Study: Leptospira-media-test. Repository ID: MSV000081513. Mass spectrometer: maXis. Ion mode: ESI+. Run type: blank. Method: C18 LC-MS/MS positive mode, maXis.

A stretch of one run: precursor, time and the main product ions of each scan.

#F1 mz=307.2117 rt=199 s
121.0132;64 122.9913;34 125.0089;36 137.0087;204 138.0098;37 139.0250;40 153.0034;282 154.0047;36 155.0195;415 156.9972;39 171.0147;999 172.0157;127 173.0150;117 189.0257;49 223.1196;75

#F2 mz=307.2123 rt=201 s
121.0134;75 137.0093;130 139.0243;42 153.0027;195 154.0018;35 155.0178;380 156.9984;43 157.0148;34 171.0139;999 172.0133;159 173.0137;74 189.0234;49 223.1169;91 239.1096;45

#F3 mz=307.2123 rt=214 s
121.0130;80 137.0079;205 139.0229;39 153.0034;303 155.0187;367 156.0198;43 157.0025;42 171.0136;999 172.0127;132 173.0104;106 223.1176;92 239.1127;76

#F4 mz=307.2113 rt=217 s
121.0125;66 137.0077;185 139.0227;33 153.0043;148 155.0181;323 156.0197;55 156.9982;42 171.0136;999 172.0142;82 173.0104;53 223.1197;51 239.1134;45

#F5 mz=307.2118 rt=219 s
121.0137;107 137.0086;169 139.0231;56 153.0025;288 154.0024;34 155.0195;470 156.0193;36 156.9968;63 171.0140;999 172.0147;76 173.0098;74 189.0246;31 223.1196;63 239.1112;55

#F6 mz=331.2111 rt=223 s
137.0094;73 149.0595;189 153.0041;322 155.0181;280 157.0148;52 171.0130;999 172.0144;140 173.0095;176 223.1166;138 239.1114;79 329.1962;85 331.2086;416

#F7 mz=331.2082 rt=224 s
121.0141;94 137.0096;237 139.0258;56 149.0580;174 153.0021;200 154.0035;69 155.0182;391 156.9959;43 171.0138;999 172.0156;183 173.0129;86 189.0233;82 223.1191;82 239.1127;95 307.2095;48 329.1967;73 331.2086;528

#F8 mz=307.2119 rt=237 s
121.0137;86 137.0079;159 139.0232;51 153.0034;272 154.0045;52 155.0181;376 156.0188;51 156.9978;43 157.0128;37 171.0136;999 172.0139;118 173.0108;70 223.1177;66 239.1133;57

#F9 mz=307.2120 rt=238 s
121.0138;86 137.0082;189 139.0234;45 153.0029;247 155.0189;442 156.0183;51 156.9975;48 171.0135;999 172.0143;143 173.0137;77 189.0248;39 223.1174;93 239.1111;45

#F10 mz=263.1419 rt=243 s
107.0016;130 114.9973;195 116.0051;854 117.0004;107 124.0024;999 125.0090;794 131.9993;116 133.0069;785 152.9913;289 154.9693;108 155.0198;103 158.0523;500 167.0552;234 168.9833;190 171.0117;154 172.9803;150 175.0005;164 186.9955;223 193.0134;121 200.0999;394 209.1057;126 255.0937;246

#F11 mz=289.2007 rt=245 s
121.0132;49 137.0090;180 139.0213;43 153.0033;256 155.0192;352 156.0177;37 156.9982;79 171.0133;999 172.0151;84 173.0129;44

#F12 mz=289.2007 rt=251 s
121.0140;85 137.0087;195 139.0251;58 153.0032;267 154.0025;31 155.0189;388 156.0200;49 156.9974;101 171.0140;999 172.0137;136 173.0108;64 189.0247;35

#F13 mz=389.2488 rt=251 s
199.0011;48 209.1020;44 214.9973;104 389.2531;999

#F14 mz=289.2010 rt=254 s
121.0139;82 137.0078;205 139.0110;34 139.0213;39 153.0028;251 154.0026;41 155.0186;388 156.0192;57 156.9989;114 171.0134;999 172.0130;125 173.0104;101 189.0238;36

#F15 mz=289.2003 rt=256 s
121.0134;82 137.0079;179 139.0245;32 153.0027;242 155.0187;411 156.0191;40 156.9989;106 171.0137;999 172.0144;118 173.0124;81 189.0262;45

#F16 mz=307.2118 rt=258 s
121.0128;77 137.0083;189 139.0228;50 153.0032;245 154.0024;30 155.0188;364 156.0189;39 156.9977;39 171.0138;999 172.0145;133 173.0109;73 189.0233;32 223.1171;74 239.1124;44

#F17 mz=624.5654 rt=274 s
477.9889;47 540.0051;108 558.0170;40 622.0289;999 623.0314;193

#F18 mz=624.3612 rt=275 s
477.9890;43 540.0061;106 558.0175;34 622.0289;999

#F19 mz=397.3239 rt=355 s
145.0417;73 213.0572;49 321.3316;44 379.3129;999 380.3174;260 381.2876;72 381.3159;137 397.3282;293

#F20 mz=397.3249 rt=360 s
321.3147;47 379.3137;999 380.3163;259 381.3157;57 397.3213;246

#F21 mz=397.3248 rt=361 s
145.0435;85 321.3282;39 322.3286;38 379.3146;999 380.3179;360 381.3162;64 397.3253;356

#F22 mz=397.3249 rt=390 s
145.0426;144 296.2961;74 321.3265;69 379.3141;999 380.3168;309 381.3135;114 397.3239;223

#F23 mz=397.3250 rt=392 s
69.0457;52 145.0432;87 321.3225;78 379.3146;999 380.3158;357 381.3179;82 397.3262;220

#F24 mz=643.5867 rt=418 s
137.0075;161 138.9869;49 153.0022;125 155.0202;320 156.0180;57 171.0140;999 172.0144;130 173.0098;133 189.0253;51 301.1399;98 337.2358;71 365.2463;62 367.2602;169 391.3054;426 392.3105;180 393.2988;57 407.3018;116 643.5881;398

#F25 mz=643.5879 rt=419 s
121.0168;75 137.0116;76 153.0042;190 155.0195;307 156.0204;47 156.9921;48 171.0140;999 172.0148;105 173.0118;146 301.1400;49 367.2650;47 391.3083;577 392.3086;123 393.2979;71 407.3069;51 408.2986;45 641.3362;46 643.5884;335

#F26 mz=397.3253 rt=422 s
69.0464;64 145.0417;448 146.0416;53 168.9839;45 379.3159;999 380.3175;342 381.3154;54 397.3289;295

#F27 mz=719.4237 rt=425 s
144.0637;48 267.0928;37 423.2473;564 424.2508;173 451.2834;70 607.4294;999 608.4334;393 609.4370;78

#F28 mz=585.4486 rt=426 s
96.0444;151 126.0550;304 144.0654;999 145.0700;96 198.1844;60 209.1879;41 226.2176;52 292.2242;41 304.2272;72 310.2350;33 311.2350;75 322.2388;334 323.2406;86 334.2381;35 352.2489;125 370.2594;158 371.2607;30 585.4536;50

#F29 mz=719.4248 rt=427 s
267.0921;35 423.2479;648 424.2514;175 451.2812;50 607.4302;999 608.4326;337 609.4362;92 719.4248;30

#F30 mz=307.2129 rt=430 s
121.0122;96 137.0100;158 138.0107;35 139.0223;46 153.0025;211 155.0200;386 156.0201;65 156.9992;83 171.0136;999 172.0126;149 173.0099;77 189.0254;35 223.1212;43 239.1099;58

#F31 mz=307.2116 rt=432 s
137.0089;203 139.0245;40 153.0034;216 155.0188;366 156.0191;64 157.0024;55 171.0139;999 172.0149;95 172.9932;108 189.0266;55 223.1172;54 224.1186;57

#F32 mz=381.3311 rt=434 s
129.0458;329 145.0407;145 347.2842;69 347.7363;80 351.2921;53 363.3183;148 364.3203;90 365.3104;58 381.3292;999

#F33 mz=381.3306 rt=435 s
129.0477;401 145.0420;225 289.1636;61 357.2332;46 363.3162;171 365.3000;59 381.3307;999

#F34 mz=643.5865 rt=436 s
121.0138;65 137.0069;127 153.0043;217 155.0178;270 156.0195;35 156.9971;43 171.0144;999 172.0137;156 173.0140;70 189.0231;48 391.3068;566 392.3113;156 393.3075;46 407.2974;78 408.3034;62 643.5880;278

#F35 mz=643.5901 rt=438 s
121.0125;60 137.0087;138 139.0294;33 153.0039;289 155.0177;396 156.0186;60 156.9978;56 157.0188;39 170.9793;43 171.0134;999 172.0143;152 173.0106;79 391.3073;471 392.3092;173 393.2977;46 407.3004;72 408.3148;39 640.5465;39 643.5899;298

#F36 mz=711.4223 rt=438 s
140.0335;64 143.0120;208 158.0449;115 182.0485;60 198.1867;134 200.0563;101 292.2289;99 310.2383;64 337.2294;153 355.2277;72 366.2303;145 367.2643;999 367.3069;87 368.2690;280 369.2688;73 381.2427;79 384.2389;274 399.2546;195 581.4228;60 583.4296;67 599.4274;141 600.4366;92

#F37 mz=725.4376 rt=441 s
126.0545;421 144.0643;326 154.0499;175 171.0773;164 172.0602;464 198.1864;210 209.1925;139 226.2165;175 292.2288;442 310.2390;966 311.2384;149 323.2299;147 334.2414;206 367.2641;279 369.2369;320 370.2604;205 380.2447;483 381.2502;155 398.2548;999 399.2562;142 613.4432;941 614.4456;378

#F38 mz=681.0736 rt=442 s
125.0169;57 139.0364;111 221.1506;94 319.2293;60 337.2334;224 338.2403;130 350.2758;185 353.2847;284 354.2896;54 359.2796;670 359.7849;193 360.2795;192 360.7677;60 361.2687;118 367.2646;999 368.2851;950 368.7338;66 368.7890;658 369.2811;249 369.7858;119 370.2848;53 515.4207;70

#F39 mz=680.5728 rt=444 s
139.0371;54 212.1444;53 221.1489;102 242.1471;49 321.2430;56 337.2379;157 349.2612;48 350.2759;133 350.7809;75 353.2827;303 359.2831;616 359.7839;257 360.2809;180 360.7652;54 367.2646;574 368.2859;999 368.7870;396 369.2824;264 369.7903;77 370.2828;51 377.2926;72 515.4230;81

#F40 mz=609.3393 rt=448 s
126.0553;17 172.0617;20 307.2111;16 467.3767;26 607.3262;286 609.3396;999

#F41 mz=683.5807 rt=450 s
221.1494;67 242.1449;67 319.2263;58 337.2339;132 350.2821;104 350.7755;99 353.2855;716 354.2867;137 355.2841;72 359.2824;758 359.7841;395 360.0059;49 360.2849;140 360.7818;47 367.2652;487 368.2882;999 368.7880;580 369.2844;433 369.7843;101 370.2718;71 371.2786;50 515.4211;98

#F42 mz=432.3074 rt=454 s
156.9966;125 171.0133;100 172.9914;278 197.0148;94 220.1694;85 229.0011;177 235.1310;300 247.0144;73 262.1404;130 381.1808;138 382.1876;70 413.2733;115 414.2751;59 415.2739;52 432.3069;999

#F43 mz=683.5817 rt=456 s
171.0121;60 212.1430;72 221.1494;163 242.1426;94 337.2362;101 350.2781;146 350.7794;88 353.2858;906 354.2874;234 359.2824;787 359.7838;308 360.2844;252 360.7795;100 361.2817;78 367.2652;249 368.2883;999 368.7875;582 369.2802;314 369.7848;131 370.2760;72 515.4272;77 515.9254;84

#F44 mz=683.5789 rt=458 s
212.1454;73 221.1514;89 242.1466;57 337.2372;96 350.2797;82 350.7779;54 351.2537;86 353.2849;859 354.2875;241 359.2829;657 359.7855;306 360.2807;174 360.7768;74 367.2679;202 368.2860;999 368.7885;501 369.2865;222 369.7859;110 370.2844;79 391.3047;68 515.4207;67 516.4208;76

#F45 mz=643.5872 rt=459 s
121.0125;56 137.0079;200 153.0029;254 154.0041;45 155.0192;351 156.0187;54 156.9981;115 171.0134;999 172.0161;123 173.0108;105 391.3055;621 392.3080;252 393.3037;75 407.3026;82 643.5873;408

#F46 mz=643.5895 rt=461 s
121.0144;74 137.0078;155 139.0259;43 153.0033;224 154.0015;31 155.0184;304 156.0202;37 156.9970;39 157.0143;37 171.0142;999 172.0138;131 173.0089;69 391.3076;480 392.3079;154 393.3055;55 407.3040;80 408.3047;34 643.5865;276

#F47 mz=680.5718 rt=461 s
212.1442;50 221.1504;153 242.1505;71 337.2361;65 350.2789;136 350.7892;57 351.2610;79 353.2856;574 354.2896;45 359.2821;754 359.7823;346 360.2834;173 360.7783;62 361.2844;46 367.2631;175 368.2862;999 368.7897;566 369.2860;262 369.7851;84 370.2828;46 515.4263;67 515.9203;48

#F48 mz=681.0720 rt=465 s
125.0222;55 212.1442;41 221.1492;54 337.2354;73 350.2775;74 350.7769;44 351.2530;58 353.2847;682 354.2840;115 358.7713;43 359.2833;456 359.7837;341 360.2822;126 367.2658;177 368.2870;999 368.7880;519 369.2826;260 369.7878;66 370.2911;39 515.4250;74 515.9305;74 516.4265;60

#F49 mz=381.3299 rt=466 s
111.0382;43 129.0476;362 130.0466;39 131.0270;48 145.0424;214 146.0456;37 363.3176;130 364.3218;59 365.3049;70 381.3302;999

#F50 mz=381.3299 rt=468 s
111.0376;54 113.0181;26 129.0477;277 130.0460;36 131.0311;34 145.0414;169 146.0438;31 147.0446;34 157.0304;31 347.2888;51 363.3166;161 364.3183;34 365.2988;61 381.3301;999

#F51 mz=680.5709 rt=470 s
212.1444;72 221.1471;119 242.1465;46 350.2770;130 351.2659;61 353.2854;859 354.2846;141 359.2822;695 359.7832;389 360.2806;188 360.7843;65 367.2609;59 368.2863;999 368.7884;572 369.2844;304 369.7816;97 370.2852;80 370.7867;74 377.2915;59 379.7895;54 515.4253;64 515.9208;102

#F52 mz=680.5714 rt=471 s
212.1434;31 221.1505;112 242.1473;37 350.2776;110 351.2544;45 353.2845;643 354.2870;115 359.2823;679 359.7838;212 360.2798;151 360.7730;41 361.2789;45 367.2624;39 368.2873;999 368.7874;457 369.2834;247 369.7843;113 370.2932;55 377.2932;50 515.4207;61 515.9244;75

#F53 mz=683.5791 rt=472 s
203.1382;31 212.1437;48 221.1503;83 242.1493;42 350.2808;69 350.7796;69 353.2860;999 354.2882;285 355.2825;85 359.2820;368 359.7838;188 360.2735;95 360.7754;59 367.2636;38 368.2873;658 368.7900;318 369.2884;188 369.7848;78 370.2858;63 515.4297;44 515.9210;35 516.4226;40

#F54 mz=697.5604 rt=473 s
188.0240;61 229.0022;85 247.0142;52 250.1481;63 263.1494;53 327.2735;95 353.2781;55 365.2545;56 367.2657;999 368.2702;270 369.2793;791 370.2805;126 373.3040;55 397.2760;55 405.2757;72 455.3031;300 456.2978;137 679.5535;70 697.5562;205

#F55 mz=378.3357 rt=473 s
129.0483;999 130.0499;103 145.0438;545 363.3209;405 365.3029;150

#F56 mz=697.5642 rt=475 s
188.0291;52 213.0102;57 247.0116;56 327.2770;49 351.2556;62 353.2664;178 367.2664;999 368.2728;256 369.2777;745 370.2838;201 387.2605;52 455.2966;283 456.3011;117 457.2998;111 511.3692;51 679.5504;49 697.5662;138

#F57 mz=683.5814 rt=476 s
171.0111;32 212.1402;36 221.1497;90 350.2785;104 351.2640;34 353.2117;37 353.2845;999 354.2857;224 355.2860;58 359.2831;317 359.7816;173 360.2776;101 360.7783;67 367.2679;34 368.2877;622 368.7897;323 369.2833;205 369.7789;36 370.2813;40 370.7878;44 515.4294;43 516.4189;32

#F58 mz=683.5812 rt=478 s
212.1433;40 221.1473;62 242.1453;40 350.2794;81 350.7786;46 351.2735;47 353.2843;999 354.2873;278 355.2726;41 359.2806;339 359.7849;190 360.2771;115 360.7764;50 367.2749;34 368.2865;587 368.7887;365 369.2876;200 369.7873;66 370.2829;38 385.2784;47 515.4193;46 515.9249;30

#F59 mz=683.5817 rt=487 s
221.1494;53 350.2784;62 353.2852;999 354.2891;260 355.2823;65 359.2827;272 359.7821;88 360.2787;62 368.2859;314 368.7874;207 369.2834;116 369.7838;52 515.4252;33

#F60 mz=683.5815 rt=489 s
221.1486;47 350.2775;35 353.2852;999 354.2878;269 355.2855;69 359.2838;214 359.7850;101 360.2802;32 368.2874;341 368.7872;154 369.2859;104 369.7801;34

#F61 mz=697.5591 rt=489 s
188.0326;70 202.0488;63 215.0514;65 228.9998;51 367.2628;554 368.2614;104 369.2791;999 370.2773;152 371.2810;47 397.2739;71 405.2708;51 445.2780;52 455.2985;978 456.3019;312 457.2928;111 458.3007;47 469.3180;58 679.5445;58 697.5583;232

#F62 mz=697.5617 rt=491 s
188.0341;44 213.0043;60 228.9998;44 241.1392;45 250.1436;63 365.2449;43 367.2632;483 368.2785;75 369.2814;999 370.2858;168 397.7853;39 405.2743;64 449.2863;39 455.2997;819 456.3039;224 457.2990;120 463.2581;55 469.3184;45 481.2744;46 679.5490;61 680.5408;51 697.5618;165

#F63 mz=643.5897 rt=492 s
121.0133;58 137.0088;194 139.0224;36 153.0033;203 154.0031;33 155.0189;386 156.0199;62 171.0135;999 172.0136;148 173.0127;84 189.0234;31 389.2942;40 391.3065;723 392.3089;269 393.3039;83 407.2993;53 643.5874;392
